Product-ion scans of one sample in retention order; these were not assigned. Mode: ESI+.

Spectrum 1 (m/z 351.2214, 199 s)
pic 349.2065 / 9999
pic 349.1625 / 4934
pic 349.1332 / 3636
pic 335.1835 / 5260
pic 334.2133 / 6881
pic 334.0547 / 3636
pic 316.2036 / 4869
pic 315.1894 / 8443
pic 306.2066 / 3766
pic 304.2090 / 3313
pic 297.1914 / 3636
pic 288.1975 / 7011
pic 269.1890 / 5195
pic 267.1696 / 4547
pic 260.2044 / 4869
pic 229.1553 / 3440
pic 173.0955 / 4352
pic 136.0621 / 3636

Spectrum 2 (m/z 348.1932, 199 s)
pic 346.2026 / 9999
pic 346.1263 / 3381
pic 329.2050 / 3087
pic 315.2028 / 3627
pic 305.1526 / 2353
pic 285.1383 / 2696
pic 244.0999 / 2401
pic 233.1692 / 2353
pic 222.1485 / 2548
pic 195.1197 / 2548
pic 193.1235 / 2696
pic 185.0984 / 3528
pic 178.0683 / 2303
pic 145.0701 / 2401
pic 136.0638 / 2991
pic 121.1120 / 2843
pic 121.0639 / 2450
pic 120.0804 / 5687

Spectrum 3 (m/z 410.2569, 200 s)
pic 408.2589 / 9999
pic 408.1994 / 7566
pic 395.2999 / 5224
pic 393.2707 / 7294
pic 391.2166 / 6037
pic 390.2320 / 6214
pic 373.1714 / 7566
pic 368.6652 / 5406
pic 364.2657 / 5406
pic 295.1637 / 5946
pic 279.0898 / 6037
pic 251.0986 / 7026
pic 219.1537 / 7657
pic 206.1065 / 5674
pic 195.0971 / 6037
pic 120.0812 / 7475
pic 107.0489 / 6123
pic 90.0536 / 5133

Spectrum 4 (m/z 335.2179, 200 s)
pic 333.2817 / 5171
pic 333.2300 / 4323
pic 333.1855 / 9999
pic 328.6777 / 4406
pic 319.2399 / 6864
pic 316.1970 / 6270
pic 281.1142 / 4406
pic 241.1933 / 4406
pic 237.1299 / 4323
pic 208.1028 / 4151
pic 189.1271 / 4577
pic 162.0905 / 5593
pic 144.0797 / 5254
pic 136.0768 / 5000
pic 119.0856 / 6441
pic 110.0696 / 5254
pic 103.0588 / 4069
pic 84.0786 / 4491

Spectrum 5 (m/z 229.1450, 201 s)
pic 229.1445 / 9999
pic 213.1495 / 810
pic 211.1392 / 810
pic 189.1108 / 884
pic 185.0428 / 1254
pic 183.1091 / 835
pic 175.1127 / 2137
pic 173.1455 / 860
pic 165.1221 / 835
pic 157.1019 / 1204
pic 153.0355 / 786
pic 147.1198 / 1056
pic 135.1220 / 983
pic 135.0958 / 835
pic 123.1201 / 737
pic 114.0510 / 762
pic 96.0648 / 1007
pic 85.0255 / 884

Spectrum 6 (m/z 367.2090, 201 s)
pic 367.2087 / 9999
pic 365.2457 / 7025
pic 365.1642 / 3274
pic 357.1842 / 2715
pic 347.2173 / 2671
pic 331.2271 / 2154
pic 289.1812 / 2240
pic 285.1895 / 2154
pic 271.1735 / 2198
pic 268.1358 / 2154
pic 265.2014 / 2801
pic 260.1056 / 2198
pic 221.1682 / 2930
pic 209.1610 / 2154
pic 187.1148 / 2198
pic 137.0656 / 2629
pic 93.0686 / 2154
pic 86.0945 / 3490

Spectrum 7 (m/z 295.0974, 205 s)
pic 295.0980 / 9999
pic 293.2247 / 3845
pic 293.1401 / 2595
pic 267.1012 / 3269
pic 264.1514 / 2885
pic 250.0945 / 2500
pic 249.0922 / 2595
pic 242.0129 / 2068
pic 232.0853 / 2212
pic 225.0878 / 2739
pic 210.1169 / 3845
pic 197.0968 / 2644
pic 182.0765 / 2644
pic 181.0679 / 2644
pic 131.0813 / 2115
pic 120.0803 / 2259
pic 120.0500 / 1827
pic 114.0649 / 1827

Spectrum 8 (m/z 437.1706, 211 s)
pic 437.1705 / 9999
pic 435.2890 / 5102
pic 435.2337 / 8417
pic 420.1485 / 5043
pic 417.2448 / 2954
pic 400.2159 / 1940
pic 387.2551 / 2179
pic 378.0999 / 6835
pic 289.1423 / 1821
pic 273.0741 / 1671
pic 263.0804 / 1881
pic 201.0650 / 1671
pic 187.1024 / 1731
pic 180.1023 / 3193
pic 159.0800 / 1821
pic 149.0931 / 1701
pic 129.0661 / 2149
pic 120.0797 / 2030

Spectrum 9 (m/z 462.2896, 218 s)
pic 460.7469 / 1019
pic 460.3184 / 1576
pic 460.2657 / 3982
pic 460.1912 / 1194
pic 446.3272 / 1067
pic 445.2326 / 971
pic 443.2812 / 1051
pic 175.1124 / 1083
pic 156.0780 / 2389
pic 152.0557 / 1338
pic 151.0604 / 1385
pic 150.0983 / 1322
pic 150.0588 / 9999
pic 143.1104 / 1019
pic 133.0336 / 1481
pic 125.0937 / 987
pic 104.0518 / 1226
pic 86.0973 / 1210

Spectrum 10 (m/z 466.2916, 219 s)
pic 466.2916 / 9999
pic 464.2863 / 1732
pic 464.1497 / 620
pic 463.2969 / 959
pic 463.2408 / 1249
pic 422.3015 / 1039
pic 420.2898 / 685
pic 418.2735 / 612
pic 344.1757 / 1725
pic 315.2011 / 580
pic 269.1396 / 620
pic 263.0804 / 556
pic 156.0737 / 1443
pic 150.0602 / 677
pic 133.0311 / 564
pic 120.0805 / 604
pic 119.0890 / 564
pic 110.0699 / 637

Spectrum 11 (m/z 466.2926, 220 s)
pic 466.2923 / 9999
pic 464.3392 / 460
pic 464.2785 / 2373
pic 464.2373 / 1770
pic 463.2967 / 1161
pic 463.2426 / 687
pic 448.2787 / 666
pic 420.2868 / 970
pic 405.2235 / 510
pic 345.1860 / 800
pic 344.1719 / 1516
pic 333.2374 / 694
pic 213.1283 / 432
pic 156.0774 / 1756
pic 151.0631 / 503
pic 150.0594 / 786
pic 110.0696 / 453
pic 84.0768 / 602

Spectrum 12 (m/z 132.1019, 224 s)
pic 132.1007 / 7963
pic 105.0716 / 449
pic 87.0987 / 1152
pic 86.0952 / 9999

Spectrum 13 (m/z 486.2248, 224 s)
pic 486.2264 / 4213
pic 484.3029 / 9999
pic 484.2395 / 2081
pic 483.2262 / 1218
pic 466.2906 / 1802
pic 361.1874 / 1561
pic 350.1407 / 1383
pic 349.1406 / 7499
pic 345.1453 / 2639
pic 229.1218 / 1117
pic 211.1281 / 1142
pic 209.1242 / 1244
pic 168.0679 / 1028
pic 158.1186 / 1091
pic 156.0795 / 2005
pic 138.0922 / 2539
pic 120.0803 / 1155
pic 86.0951 / 1028

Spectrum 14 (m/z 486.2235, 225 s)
pic 486.2300 / 1537
pic 484.3030 / 9999
pic 484.2011 / 645
pic 483.3191 / 653
pic 483.2474 / 987
pic 468.2046 / 709
pic 467.2861 / 613
pic 466.2899 / 852
pic 442.1848 / 621
pic 441.3146 / 661
pic 350.1484 / 995
pic 349.1427 / 6000
pic 345.1480 / 1767
pic 182.0829 / 1075
pic 168.0661 / 1393
pic 158.1194 / 653
pic 156.0753 / 740
pic 138.0918 / 1250

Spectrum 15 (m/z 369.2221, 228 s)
pic 369.2215 / 9999
pic 367.2729 / 1252
pic 367.2099 / 5869
pic 367.1703 / 1271
pic 367.1114 / 570
pic 359.7167 / 523
pic 353.2455 / 1000
pic 353.2199 / 785
pic 351.2165 / 813
pic 350.2289 / 551
pic 322.1715 / 682
pic 253.1354 / 2617
pic 249.1646 / 514
pic 211.1434 / 542
pic 184.1326 / 710
pic 182.1128 / 691
pic 119.0847 / 608
pic 84.0800 / 888

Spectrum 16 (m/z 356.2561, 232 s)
pic 356.2594 / 9999
pic 354.2557 / 5657
pic 354.2260 / 3660
pic 354.1835 / 2342
pic 340.1161 / 2244
pic 339.2476 / 3123
pic 337.1810 / 2829
pic 336.2297 / 2342
pic 335.6765 / 2196
pic 301.2143 / 3365
pic 235.0798 / 2244
pic 183.0824 / 4878
pic 182.0816 / 2098
pic 165.0736 / 3415
pic 149.1060 / 2244
pic 121.1014 / 3709
pic 120.0809 / 2098
pic 98.0954 / 2342

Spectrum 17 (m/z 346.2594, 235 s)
pic 346.2640 / 9999
pic 344.2426 / 5751
pic 344.1921 / 4699
pic 329.2268 / 3601
pic 327.1731 / 2949
pic 311.2214 / 3650
pic 301.1243 / 4050
pic 293.2092 / 7597
pic 291.1988 / 7348
pic 225.1478 / 2849
pic 224.1298 / 6347
pic 216.0722 / 3401
pic 196.1335 / 4250
pic 163.1158 / 3100
pic 135.0814 / 3000
pic 125.0957 / 2600
pic 86.0952 / 2600
pic 83.0832 / 3100

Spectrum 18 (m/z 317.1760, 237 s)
pic 317.1798 / 9999
pic 315.2443 / 2629
pic 315.2170 / 2727
pic 315.1954 / 2629
pic 301.1262 / 1850
pic 299.1486 / 2695
pic 286.1464 / 1721
pic 275.1306 / 1980
pic 271.1394 / 1817
pic 256.1194 / 1688
pic 245.1586 / 1721
pic 226.1236 / 1655
pic 211.1067 / 1883
pic 209.0836 / 1655
pic 195.0689 / 3278
pic 180.0783 / 1817
pic 177.0535 / 4350
pic 123.1174 / 3960

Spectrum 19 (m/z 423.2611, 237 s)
pic 423.2658 / 8402
pic 421.2697 / 8285
pic 421.1741 / 5444
pic 405.2527 / 3432
pic 404.2032 / 4023
pic 385.2390 / 4497
pic 377.1623 / 3313
pic 369.2391 / 4260
pic 305.0660 / 3371
pic 221.1413 / 8695
pic 220.1243 / 4143
pic 203.1258 / 8222
pic 185.1175 / 9999
pic 167.1136 / 3845
pic 156.0763 / 4912
pic 149.0959 / 4318
pic 110.0697 / 5444
pic 107.0847 / 5859

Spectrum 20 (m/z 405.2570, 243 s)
pic 405.2515 / 9767
pic 403.2487 / 9999
pic 403.2218 / 6861
pic 403.1823 / 3547
pic 403.1395 / 4128
pic 389.2711 / 6048
pic 389.1997 / 3779
pic 388.2866 / 8776
pic 369.2411 / 7033
pic 360.1956 / 3256
pic 351.2296 / 5583
pic 228.1021 / 3431
pic 221.1316 / 3082
pic 185.1220 / 4767
pic 167.1055 / 3256
pic 149.0942 / 3721
pic 125.0979 / 6917
pic 113.0656 / 3256

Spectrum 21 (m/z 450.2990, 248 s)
pic 450.2997 / 9999
pic 448.2785 / 2269
pic 448.2336 / 1616
pic 447.2859 / 533
pic 433.2103 / 565
pic 414.3024 / 438
pic 404.2835 / 1616
pic 301.1186 / 549
pic 206.1241 / 462
pic 205.1124 / 438
pic 202.0952 / 494
pic 166.0870 / 446
pic 156.0775 / 2141
pic 145.1037 / 502
pic 136.0617 / 1043
pic 110.0718 / 1512
pic 86.0986 / 518
pic 84.0781 / 470

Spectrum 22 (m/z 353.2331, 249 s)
pic 351.2609 / 2615
pic 351.2157 / 9999
pic 335.2192 / 2474
pic 335.1900 / 2156
pic 334.1965 / 1838
pic 317.2235 / 1944
pic 317.1760 / 2792
pic 308.2091 / 1979
pic 289.1906 / 1873
pic 272.1712 / 1768
pic 210.0655 / 1909
pic 188.0527 / 1732
pic 178.0091 / 1732
pic 163.0741 / 1909
pic 141.1250 / 1944
pic 129.0575 / 1803
pic 123.1152 / 1732
pic 116.0706 / 1732

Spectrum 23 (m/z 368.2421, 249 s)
pic 366.2940 / 7959
pic 366.2735 / 9999
pic 366.2237 / 8834
pic 359.1878 / 6405
pic 351.2335 / 8347
pic 350.2333 / 5437
pic 350.1453 / 4756
pic 349.2827 / 4950
pic 349.2447 / 6017
pic 335.1648 / 7860
pic 307.1840 / 6695
pic 289.1804 / 9611
pic 209.1317 / 7280
pic 165.1063 / 4855
pic 137.0580 / 5727
pic 119.0882 / 5825
pic 109.0296 / 4660
pic 95.0850 / 4950

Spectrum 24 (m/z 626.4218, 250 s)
pic 626.4245 / 9999
pic 624.3440 / 703
pic 624.2768 / 622
pic 623.3525 / 601
pic 608.4061 / 930
pic 329.2182 / 637
pic 305.1472 / 491
pic 301.1618 / 740
pic 299.2197 / 483
pic 298.2149 / 1362
pic 227.1724 / 1099
pic 216.1383 / 1077
pic 201.1029 / 527
pic 199.1782 / 769
pic 185.1279 / 622
pic 157.1320 / 564
pic 142.1229 / 505
pic 129.1052 / 513

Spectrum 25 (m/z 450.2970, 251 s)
pic 450.2974 / 9999
pic 448.2821 / 2313
pic 448.2284 / 641
pic 447.2654 / 566
pic 447.2168 / 657
pic 435.3246 / 507
pic 432.3120 / 516
pic 431.3206 / 707
pic 431.2359 / 649
pic 430.2692 / 549
pic 430.2463 / 499
pic 404.2901 / 1273
pic 264.1620 / 524
pic 201.1333 / 491
pic 188.0697 / 632
pic 159.1189 / 682
pic 156.0767 / 1622
pic 140.0697 / 607

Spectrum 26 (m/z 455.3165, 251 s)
pic 455.3211 / 9999
pic 453.3582 / 3798
pic 453.3037 / 6500
pic 453.2812 / 5908
pic 453.2263 / 3037
pic 452.3173 / 6370
pic 439.2606 / 2868
pic 419.3337 / 2744
pic 277.1710 / 2996
pic 275.2011 / 3164
pic 231.1753 / 2744
pic 191.1477 / 4218
pic 177.0544 / 4724
pic 161.1304 / 5529
pic 147.1176 / 3333
pic 144.1054 / 4641
pic 128.0713 / 2785
pic 83.0481 / 2785

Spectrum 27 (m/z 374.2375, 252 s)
pic 374.2358 / 9999
pic 372.2646 / 1465
pic 372.1781 / 842
pic 354.2530 / 1073
pic 354.2129 / 622
pic 354.1718 / 732
pic 313.2182 / 792
pic 280.2331 / 632
pic 279.2276 / 823
pic 261.1885 / 772
pic 260.1884 / 862
pic 213.1694 / 622
pic 174.0979 / 602
pic 147.1161 / 622
pic 109.1002 / 842
pic 95.0833 / 1313
pic 88.0729 / 572
pic 81.0702 / 893

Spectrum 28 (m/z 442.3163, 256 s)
pic 442.3109 / 6601
pic 440.3112 / 3025
pic 440.2787 / 2749
pic 440.2272 / 5273
pic 407.2748 / 2849
pic 389.2701 / 7402
pic 372.2537 / 2075
pic 371.2571 / 7299
pic 354.2499 / 1775
pic 353.2463 / 9999
pic 335.2375 / 1650
pic 215.1293 / 1700
pic 201.1675 / 1775
pic 175.1119 / 1875
pic 159.1194 / 1875
pic 136.0585 / 1700
pic 132.0991 / 1825
pic 130.0871 / 1949

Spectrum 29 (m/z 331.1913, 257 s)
pic 331.1895 / 9999
pic 329.2204 / 5102
pic 329.1833 / 5141
pic 329.1277 / 3740
pic 322.1706 / 2412
pic 315.1888 / 3076
pic 313.1821 / 4160
pic 289.1365 / 2761
pic 285.1826 / 2656
pic 279.1993 / 2063
pic 269.1982 / 2727
pic 267.1784 / 1958
pic 203.0714 / 1958
pic 176.1052 / 2168
pic 175.0819 / 2447
pic 123.1159 / 3147
pic 107.0843 / 1817
pic 86.0958 / 2203

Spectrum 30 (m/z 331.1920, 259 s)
pic 331.1951 / 9999
pic 329.2172 / 3840
pic 329.1812 / 3171
pic 313.1785 / 2927
pic 311.1594 / 3049
pic 301.1641 / 3415
pic 300.2199 / 2744
pic 285.1909 / 5058
pic 283.1701 / 3171
pic 269.1359 / 3049
pic 249.1607 / 3779
pic 216.1802 / 2744
pic 200.1115 / 2744
pic 181.0527 / 2744
pic 167.1071 / 2683
pic 133.1017 / 3415
pic 119.0488 / 2439
pic 83.0851 / 2683

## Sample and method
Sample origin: Mus musculus
Instrument: maXis
Study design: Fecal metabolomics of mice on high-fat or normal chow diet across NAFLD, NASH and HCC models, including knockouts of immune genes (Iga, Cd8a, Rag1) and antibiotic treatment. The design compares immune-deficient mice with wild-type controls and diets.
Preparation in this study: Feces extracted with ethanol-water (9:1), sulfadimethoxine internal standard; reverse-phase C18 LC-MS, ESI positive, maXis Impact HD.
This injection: extract: ethanol-water (9:1); material: feces; antibiotics: none; genotype: Cd8a knockout; health: NASH, CD8KO; method: reverse phase C18, ESI positive, maXis Impact HD; strain: C57Bl/6; time: 6 months; treatment: normal chow diet
Title: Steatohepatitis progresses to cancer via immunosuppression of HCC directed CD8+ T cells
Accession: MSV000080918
